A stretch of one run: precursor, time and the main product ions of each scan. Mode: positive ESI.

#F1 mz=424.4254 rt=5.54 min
- 59.0628 (1.000)
- 89.0630 (0.031)
- 101.0584 (0.031)
- 109.1087 (0.037)
- 133.0853 (0.084)
- 149.0268 (0.107)
- 195.0357 (0.115)
- 230.2516 (0.047)
- 239.1488 (0.198)
- 379.2031 (0.046)
- 407.2427 (0.053)
- 407.2907 (0.032)
- 407.3323 (0.293)
- 407.3857 (0.041)
- 424.4203 (0.290)

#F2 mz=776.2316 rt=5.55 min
- 223.0638 (0.094)
- 266.9990 (0.080)
- 281.0512 (0.235)
- 297.0822 (0.094)
- 299.0621 (0.039)
- 341.0183 (0.225)
- 355.0704 (0.653)
- 359.0279 (0.029)
- 371.1014 (0.661)
- 389.1114 (0.037)
- 415.0360 (0.043)
- 429.0887 (0.328)
- 445.1198 (0.361)
- 503.1070 (0.230)
- 519.1370 (0.081)
- 741.1931 (0.240)
- 776.2301 (1.000)

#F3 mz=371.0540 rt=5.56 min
- 59.0625 (0.133)
- 59.0683 (0.042)
- 116.9682 (0.607)
- 152.9886 (0.068)
- 195.0363 (0.773)
- 232.9866 (0.084)
- 268.2636 (0.067)
- 268.9384 (0.067)
- 268.9518 (0.120)
- 310.9894 (0.024)
- 311.0012 (0.133)
- 329.0005 (0.074)
- 329.0171 (0.112)
- 329.0243 (0.074)
- 353.0473 (0.206)
- 355.0695 (0.103)
- 371.0592 (1.000)

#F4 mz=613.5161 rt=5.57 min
- 207.0324 (0.046)
- 208.0310 (0.028)
- 223.0636 (0.119)
- 224.0635 (0.083)
- 266.9974 (0.038)
- 281.0506 (0.252)
- 282.0519 (0.243)
- 297.0837 (0.142)
- 298.0823 (0.134)
- 299.0624 (0.058)
- 300.0622 (0.063)
- 327.2903 (0.126)
- 355.0698 (0.229)
- 356.0704 (0.410)
- 371.0991 (0.055)
- 372.1019 (0.086)
- 596.1361 (0.211)
- 613.5189 (1.000)

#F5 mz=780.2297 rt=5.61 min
- 283.0497 (0.052)
- 343.0164 (0.054)
- 355.0723 (0.054)
- 356.0691 (0.057)
- 357.0692 (0.153)
- 358.0677 (0.059)
- 359.0667 (0.052)
- 371.1010 (0.052)
- 372.1013 (0.060)
- 373.0999 (0.147)
- 374.1005 (0.060)
- 375.0988 (0.055)
- 431.0865 (0.068)
- 433.0838 (0.048)
- 447.1193 (0.074)
- 449.1160 (0.052)
- 745.1935 (0.139)
- 780.2286 (1.000)

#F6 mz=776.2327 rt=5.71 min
- 223.0636 (0.051)
- 266.9994 (0.036)
- 281.0511 (0.122)
- 285.0106 (0.011)
- 297.0826 (0.055)
- 299.0623 (0.021)
- 341.0183 (0.117)
- 355.0702 (0.342)
- 359.0280 (0.018)
- 371.1017 (0.339)
- 389.1119 (0.022)
- 415.0373 (0.026)
- 429.0888 (0.179)
- 445.1198 (0.196)
- 503.1067 (0.121)
- 519.1376 (0.043)
- 741.1938 (0.126)
- 776.2310 (1.000)

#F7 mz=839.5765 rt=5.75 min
- 579.5336 (1.000)
- 822.5479 (0.103)
- 839.5737 (0.129)

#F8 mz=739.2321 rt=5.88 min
- 59.0625 (0.245)
- 556.5066 (0.690)
- 680.4997 (0.307)
- 739.2346 (1.000)

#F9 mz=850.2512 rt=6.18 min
- 223.0634 (0.038)
- 266.9988 (0.036)
- 281.0505 (0.097)
- 297.0826 (0.041)
- 299.0621 (0.019)
- 341.0165 (0.116)
- 355.0700 (0.481)
- 359.0287 (0.018)
- 371.1013 (0.373)
- 415.0350 (0.019)
- 429.0888 (0.185)
- 445.1199 (0.226)
- 503.1067 (0.066)
- 519.1379 (0.043)
- 577.1254 (0.031)
- 815.2125 (0.181)
- 850.2502 (1.000)

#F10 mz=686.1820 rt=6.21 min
- 207.0322 (0.031)
- 223.0643 (0.144)
- 225.0434 (0.022)
- 266.9993 (0.051)
- 281.0524 (0.247)
- 285.0103 (0.021)
- 297.0819 (0.112)
- 299.0617 (0.038)
- 341.0168 (0.045)
- 355.0701 (0.658)
- 371.1018 (0.398)
- 373.0800 (0.044)
- 429.0892 (0.156)
- 669.1463 (0.028)
- 686.1815 (1.000)

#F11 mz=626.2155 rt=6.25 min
- 223.0611 (0.177)
- 267.0022 (0.133)
- 281.0503 (0.384)
- 285.0089 (0.035)
- 297.0851 (0.154)
- 299.0598 (0.032)
- 339.9241 (0.034)
- 341.0123 (0.204)
- 355.0708 (0.997)
- 359.0296 (0.061)
- 371.1023 (0.820)
- 429.0936 (0.187)
- 445.1203 (0.486)
- 503.1292 (0.062)
- 519.1335 (0.118)
- 519.1636 (0.042)
- 626.2161 (1.000)

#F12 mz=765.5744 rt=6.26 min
- 579.5329 (0.120)
- 580.5372 (1.000)

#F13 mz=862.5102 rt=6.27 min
- 233.0981 (0.045)
- 251.1132 (0.034)
- 445.2018 (0.087)
- 463.2097 (0.061)
- 532.2350 (0.276)
- 550.2455 (0.041)
- 579.5468 (0.032)
- 580.5312 (0.035)
- 715.4574 (0.598)
- 802.4897 (1.000)
- 820.5069 (0.053)
- 821.4745 (0.072)
- 862.5143 (0.094)

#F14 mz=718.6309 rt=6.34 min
- 184.0731 (1.000)
- 185.0763 (0.234)
- 700.5814 (0.052)
- 716.2916 (0.031)

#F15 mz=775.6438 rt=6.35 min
- 184.0730 (0.187)
- 717.5885 (1.000)
- 775.6424 (0.121)

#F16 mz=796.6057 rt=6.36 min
- 262.0491 (0.239)
- 263.0508 (0.090)
- 327.2890 (0.043)
- 579.5325 (1.000)

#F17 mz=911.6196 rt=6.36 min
- 184.0731 (0.158)
- 717.5891 (1.000)
- 911.6152 (0.201)

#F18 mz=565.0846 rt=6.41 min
- 195.0361 (0.241)
- 310.9965 (0.052)
- 329.0071 (0.122)
- 371.0543 (1.000)
- 565.0820 (0.106)

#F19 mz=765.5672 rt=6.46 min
- 579.5344 (0.166)
- 580.5386 (1.000)

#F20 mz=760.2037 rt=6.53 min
- 184.0724 (0.020)
- 223.0629 (0.059)
- 267.0030 (0.044)
- 281.0504 (0.084)
- 285.0082 (0.029)
- 297.0784 (0.022)
- 299.0590 (0.023)
- 341.0173 (0.086)
- 355.0692 (0.475)
- 359.0280 (0.017)
- 371.1024 (0.475)
- 415.0370 (0.025)
- 429.0912 (0.173)
- 445.1188 (0.162)
- 579.5331 (0.097)
- 637.0913 (0.042)
- 653.1410 (0.023)
- 760.1980 (1.000)

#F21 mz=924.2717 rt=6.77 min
- 221.0843 (0.019)
- 223.0636 (0.039)
- 266.9989 (0.040)
- 281.0517 (0.106)
- 297.0829 (0.044)
- 299.0620 (0.022)
- 341.0184 (0.142)
- 355.0706 (0.502)
- 359.0275 (0.027)
- 371.1018 (0.539)
- 415.0371 (0.023)
- 429.0892 (0.441)
- 445.1208 (0.333)
- 503.1067 (0.070)
- 519.1387 (0.068)
- 651.1414 (0.024)
- 889.2320 (0.276)
- 924.2674 (1.000)

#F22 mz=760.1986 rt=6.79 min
- 223.0642 (0.061)
- 267.0007 (0.046)
- 281.0509 (0.086)
- 297.0839 (0.025)
- 299.0630 (0.018)
- 341.0191 (0.082)
- 355.0699 (0.392)
- 359.0304 (0.017)
- 371.1015 (0.406)
- 429.0896 (0.142)
- 445.1212 (0.142)
- 447.1003 (0.012)
- 760.2012 (1.000)

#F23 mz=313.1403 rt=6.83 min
- 91.0551 (1.000)
- 119.0934 (0.076)
- 149.0241 (0.994)
- 205.0842 (0.247)
- 239.1860 (0.041)
- 253.1739 (0.032)
- 296.2204 (0.040)
- 296.2679 (0.046)

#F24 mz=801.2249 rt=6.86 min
- 59.0630 (0.116)
- 195.0043 (0.034)
- 607.5590 (0.020)
- 607.5706 (0.025)
- 629.5469 (0.006)
- 801.2263 (1.000)

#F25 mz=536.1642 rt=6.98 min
- 147.0652 (0.079)
- 149.0449 (0.040)
- 221.0857 (0.051)
- 223.0645 (0.025)
- 265.0201 (0.025)
- 281.0514 (0.695)
- 299.0613 (0.112)
- 326.9661 (0.117)
- 341.0180 (0.093)
- 415.0367 (0.212)
- 503.1066 (0.296)
- 519.1407 (0.240)
- 536.1641 (1.000)

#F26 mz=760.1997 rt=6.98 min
- 184.0739 (0.024)
- 207.0319 (0.015)
- 223.0631 (0.052)
- 225.0450 (0.010)
- 267.0002 (0.040)
- 281.0509 (0.117)
- 285.0149 (0.017)
- 297.0825 (0.027)
- 299.0598 (0.023)
- 341.0179 (0.059)
- 355.0705 (0.277)
- 371.0998 (0.301)
- 415.0350 (0.025)
- 429.0904 (0.096)
- 445.1231 (0.051)
- 489.0740 (0.016)
- 760.1979 (1.000)

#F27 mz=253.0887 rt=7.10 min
- 59.0629 (0.383)
- 116.9682 (0.613)
- 134.9785 (0.047)
- 195.0363 (1.000)
- 253.0887 (0.137)

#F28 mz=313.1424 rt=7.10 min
- 91.0555 (0.860)
- 118.0872 (0.045)
- 149.0233 (1.000)
- 205.0886 (0.340)
- 222.1149 (0.034)
- 296.1815 (0.044)
- 313.1453 (0.438)

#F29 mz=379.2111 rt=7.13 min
- 149.0242 (0.236)
- 163.1075 (0.066)
- 195.0321 (0.082)
- 214.9549 (0.126)
- 217.0201 (0.059)
- 233.1929 (0.162)
- 251.1995 (0.236)
- 256.9654 (0.101)
- 257.0015 (0.055)
- 280.0940 (0.084)
- 280.2283 (0.110)
- 299.0072 (0.062)
- 308.2264 (0.211)
- 319.0073 (0.059)
- 326.2335 (0.830)
- 344.2478 (0.361)
- 362.2547 (1.000)
- 379.2101 (0.053)

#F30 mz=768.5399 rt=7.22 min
- 217.0186 (0.114)
- 574.5162 (1.000)
- 768.5447 (0.441)

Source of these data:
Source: Homo sapiens
Run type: standard
Material: lipid standards
Method: positive mode
Project: Metabolomics Workbench ST000695 - GNPS - Pilot metabolomics study of aromatase inhibitor associated arthralgias
Keywords: Metabolomics Workbench, ST000695, MS analysis
Accession: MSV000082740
